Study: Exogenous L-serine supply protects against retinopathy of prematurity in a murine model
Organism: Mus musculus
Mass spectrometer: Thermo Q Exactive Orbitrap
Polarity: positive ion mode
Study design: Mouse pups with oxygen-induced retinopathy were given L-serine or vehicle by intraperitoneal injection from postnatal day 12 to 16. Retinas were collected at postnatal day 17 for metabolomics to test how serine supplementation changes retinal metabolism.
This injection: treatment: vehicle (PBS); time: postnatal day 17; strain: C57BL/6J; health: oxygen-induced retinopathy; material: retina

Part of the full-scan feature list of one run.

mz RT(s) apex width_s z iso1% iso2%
192.9849 349 7.4e5 13 - - -
239.9802 349 4.7e5 13 1 5 38
194.9830 349 2.9e5 13 1 5 -
138.0337 353 5.7e5 21 - - -
134.0268 354 3.1e6 23 - - -
302.9339 354 3.0e5 18 - - -
268.0215 355 4.4e5 6 - - -
137.0584 360 4.8e5 7 1 7 -
269.1059 362 1.8e7 21 1 5 -
268.0224 362 1.1e6 4 1 11 -
268.1796 362 5.2e5 10 - - -
136.0322 362 3.0e5 15 - - -
268.1840 363 8.8e5 5 1 14 -
119.0352 364 6.4e5 21 1 4 -
137.0585 364 5.2e5 6 1 7 -
268.1029 365 1.6e8 21 - - -
136.0614 365 3.2e7 21 1 5 -
269.1008 365 2.1e6 21 - - -
246.1692 369 1.4e7 22 1 11 -
268.1847 374 4.0e5 10 - - -
235.9121 378 4.4e5 110 - - -
92.0372 378 4.3e5 563 - - -
180.0319 378 3.9e5 17 - - -
233.9139 380 4.9e5 110 - - -
146.9799 384 2.1e6 113 1 4 -
221.1204 384 1.7e6 23 - - -
202.1066 384 8.2e5 22 1 8 -
130.1317 392 3.9e5 6 - - -
136.0614 393 2.0e7 17 1 5 -
258.0729 393 4.4e5 22 1 11 9
137.0584 393 3.3e5 15 1 5 -
220.1171 394 1.7e7 23 - - -
242.0989 394 4.1e6 22 1 8 1
130.1324 394 4.0e5 7 - - -
184.0962 394 3.9e5 22 - - -
130.1587 397 5.2e7 19 1 9 -
139.0498 400 4.7e5 15 1 6 -
130.1316 401 4.9e5 12 1 8 -
113.0346 402 2.0e6 17 1 4 -
166.0718 403 1.7e6 15 1 5 -
126.0661 405 3.2e5 18 1 5 -
100.0759 407 3.6e5 23 - - -
232.1535 425 2.0e7 20 1 11 1
295.0652 425 1.1e6 16 - - -
159.0272 427 6.6e6 18 1 4 -
175.0011 427 1.7e6 18 1 5 -
119.0352 427 6.5e5 16 1 5 -
273.0832 427 6.4e5 13 1 13 -
110.0350 427 5.8e5 16 1 5 -
250.1037 427 3.5e5 12 1 12 -
114.0662 428 1.7e7 14 1 4 -
138.0425 428 1.7e6 17 1 6 -
137.0453 429 1.3e8 17 1 6 -
150.1120 429 9.4e5 14 1 6 -
137.0753 432 5.0e5 13 - - -
302.1236 434 1.3e6 11 1 13 -
312.1507 434 4.6e5 11 1 4 -
276.1795 437 8.5e5 16 1 13 -
144.9817 440 4.7e6 113 - - -
118.0652 440 1.0e6 16 1 6 -
120.0807 441 2.2e7 16 1 9 -
166.0856 441 2.1e7 16 1 10 -
176.1128 441 1.0e7 17 1 0 -
129.1044 441 9.7e6 17 - - -
103.0544 441 2.5e6 16 1 6 -
111.0812 441 1.1e6 16 - - -
175.1096 441 8.5e5 14 - - -
128.1012 441 7.7e5 16 - - -
168.0683 445 8.7e5 84 - - -
122.0811 448 1.5e6 60 1 3 -
219.0967 448 5.9e5 13 1 8 -
114.0914 448 5.8e5 148 - - -
104.0708 451 3.9e5 80 - - -
112.0506 454 3.5e6 13 1 3 -
130.0497 456 1.5e6 11 1 4 -
98.0715 456 4.7e5 5 - - -
124.0868 456 3.9e5 55 - - -
559.1496 459 1.3e6 22 - - -
137.0165 459 6.2e5 8 - - -
575.1235 459 3.7e5 23 1 19 -
137.0171 462 3.7e5 5 - - -
121.0720 464 3.1e5 12 - - -
537.1675 467 3.6e6 14 1 18 3
137.0743 467 7.6e5 12 1 6 -
110.0350 469 6.3e5 18 - - -
137.0453 470 9.3e7 21 1 6 -
138.0425 470 1.3e6 21 1 5 -
119.0353 470 5.1e5 18 - - -
269.0869 472 1.1e7 18 1 9 1
186.0867 472 3.9e5 18 1 8 3
189.0571 478 2.9e5 12 - - -
291.0689 480 3.0e6 28 1 9 1
307.0428 480 2.5e6 46 1 10 6
141.0654 480 1.3e6 17 1 6 -
112.0506 481 1.0e6 16 1 4 -
95.0607 481 3.8e5 17 - - -
86.0968 482 7.6e6 16 1 5 -
132.1016 484 1.8e7 16 1 6 -
139.1186 484 5.8e6 16 1 0 -
92.1106 484 2.5e6 14 - - -
189.0863 487 1.0e6 17 1 5 -
122.0811 494 1.1e6 51 - - -
218.1379 496 1.4e7 14 1 11 -
144.9817 496 4.4e6 53 1 4 45
188.0699 504 1.7e7 15 1 12 -
205.0963 504 1.0e7 15 1 11 -
144.0804 504 7.1e5 15 1 9 -
227.0781 504 6.2e5 11 1 11 -
159.0913 504 5.9e5 12 1 9 -
243.0521 504 4.3e5 11 1 10 6
132.0806 504 4.3e5 12 1 9 -
146.0596 505 1.5e6 15 1 8 -
162.0755 507 4.2e7 15 1 7 1
130.0496 507 8.5e6 14 1 4 -
84.0448 507 6.8e6 15 1 4 -
116.0706 507 3.9e6 14 1 4 25
145.0491 507 2.8e6 14 1 5 -
162.1134 509 3.1e5 11 1 8 -
356.1452 510 3.0e5 9 1 16 -
132.1016 513 9.3e6 14 1 6 -
86.0968 513 6.7e6 14 1 5 -
139.1187 513 6.3e6 13 - - -
92.1105 513 4.3e6 13 - - -
152.0561 516 4.1e7 16 1 6 -
174.0380 516 4.1e6 14 1 5 -
190.0118 516 1.7e6 16 1 4 6
325.0868 516 8.2e5 13 1 11 -
153.0533 516 6.7e5 13 1 5 -
627.1855 516 4.0e5 9 1 22 -
135.0298 517 8.5e5 13 - - -
152.0218 519 3.6e5 14 1 7 -
150.0580 520 2.1e7 12 1 5 -
104.0530 520 2.6e6 12 1 4 4
133.0315 521 9.1e6 12 1 5 4
156.0716 521 8.7e6 13 - - -
138.0482 521 3.3e6 12 - - -
109.0634 521 8.8e5 12 - - -
102.0552 521 4.3e5 12 1 4 -
158.0675 521 3.6e5 11 - - -
395.1411 522 3.3e5 9 1 12 -
155.0683 522 3.2e5 12 - - -
487.1769 527 9.6e5 8 1 17 -
124.0868 527 8.1e5 12 1 4 -
158.1171 527 5.9e5 12 1 6 -
266.0737 527 4.9e5 11 1 9 -
157.0603 527 3.7e5 11 1 5 -
139.0498 529 6.9e6 8 1 6 -
121.0396 529 4.3e5 8 1 5 -
112.0506 531 1.2e7 15 1 5 1
244.0919 532 2.8e6 15 - - -
229.1539 532 8.4e5 15 1 9 -
241.1538 536 1.5e6 18 1 12 -
189.0571 536 6.3e5 46 - - -
120.0111 536 2.9e5 41 - - -
141.0655 540 3.6e6 8 1 6 -
123.0552 540 1.7e6 8 1 6 -
165.0209 540 8.0e5 42 1 3 3
262.1640 542 1.6e6 12 1 11 1
166.0719 542 6.6e5 12 1 4 -
322.0363 544 2.9e5 8 - - -
284.0978 546 1.8e7 17 1 10 1
567.1892 546 4.2e5 13 1 20 4
279.1001 546 3.3e5 9 1 11 -
152.0562 547 3.5e7 17 1 6 -
153.0402 547 3.3e5 17 1 7 -
119.0161 547 3.0e5 11 - - -
135.0299 548 1.2e6 17 1 5 -
153.0533 548 5.9e5 17 1 6 -
110.0350 548 2.9e5 16 - - -
133.0605 550 4.3e5 11 1 3 2
115.0502 550 3.7e5 11 1 4 -
152.0222 551 3.2e5 11 1 4 -
152.0905 552 3.1e5 10 1 5 -
306.0797 554 1.3e6 23 1 9 -
322.0537 554 1.0e6 24 1 8 5
137.0454 559 2.0e6 6 - - -
168.0683 559 1.2e6 25 - - -
130.0860 560 1.6e6 15 1 5 -
187.1071 560 3.9e5 12 1 7 -
84.0812 562 5.6e5 16 1 4 -
118.1090 568 1.1e6 12 1 9 -
204.1748 570 3.1e6 6 1 9 -
144.1015 571 2.4e6 16 1 7 -
118.1095 571 1.7e6 11 1 6 -
205.1197 571 1.4e6 14 - - -
145.0491 571 8.8e5 14 1 6 -
205.1781 571 3.4e5 11 - - -
204.1222 573 4.1e8 14 1 10 1
85.0288 573 8.6e6 14 1 4 -
127.0500 573 4.9e5 10 - - -
321.2010 573 3.1e5 10 - - -
118.0862 574 1.8e8 14 1 5 -
247.0567 574 6.8e5 8 - - -
119.0832 574 5.4e5 12 - - -
269.0386 574 3.4e5 10 - - -
204.0685 577 2.0e6 15 1 16 -
118.0626 577 1.9e6 12 - - -
148.0963 577 4.6e5 11 - - -
138.0838 583 4.3e5 6 1 7 -
138.0245 583 3.1e5 6 - - -
